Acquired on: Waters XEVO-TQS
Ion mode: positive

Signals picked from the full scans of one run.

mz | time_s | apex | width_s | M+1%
328.088 | 372 | 5.5e7 | 14 | -
327.960 | 372 | 5.4e7 | 16 | -
328.152 | 372 | 5.3e7 | 14 | -
593.470 | 372 | 5.0e7 | 8 | -
591.677 | 372 | 4.7e7 | 8 | -
591.613 | 372 | 4.5e7 | 8 | -
328.216 | 372 | 4.4e7 | 16 | -
167.365 | 372 | 4.1e7 | 10 | -
432.708 | 378 | 1.1e8 | 12 | -
433.349 | 380 | 1.1e8 | 12 | -
433.413 | 380 | 1.1e8 | 12 | -
309.199 | 384 | 5.3e7 | 8 | -
182.350 | 384 | 3.9e7 | 31 | -
255.989 | 384 | 2.9e7 | 12 | -
84.690 | 384 | 2.8e7 | 18 | -
215.136 | 384 | 2.8e7 | 12 | -
167.301 | 384 | 2.7e7 | 22 | -
256.053 | 384 | 2.7e7 | 12 | -
166.469 | 384 | 2.7e7 | 24 | -
215.200 | 384 | 2.3e7 | 14 | -
256.182 | 384 | 2.2e7 | 12 | -
84.434 | 384 | 1.9e7 | 12 | -
308.559 | 386 | 1.1e8 | 20 | -
146.489 | 386 | 1.1e8 | 18 | -
307.663 | 386 | 1.0e8 | 22 | -
145.400 | 386 | 9.2e7 | 18 | -
146.425 | 386 | 8.4e7 | 20 | -
147.322 | 386 | 7.4e7 | 18 | -
308.623 | 386 | 6.9e7 | 8 | -
144.376 | 386 | 5.9e7 | 27 | -
309.263 | 386 | 5.2e7 | 8 | -
308.687 | 386 | 5.2e7 | 8 | -
182.286 | 386 | 4.6e7 | 33 | -
147.386 | 386 | 4.5e7 | 31 | -
182.094 | 386 | 4.2e7 | 35 | -
181.902 | 386 | 4.0e7 | 31 | -
181.838 | 386 | 4.0e7 | 31 | -
84.882 | 386 | 3.9e7 | 18 | -
145.465 | 386 | 3.8e7 | 22 | -
85.075 | 386 | 3.3e7 | 18 | -
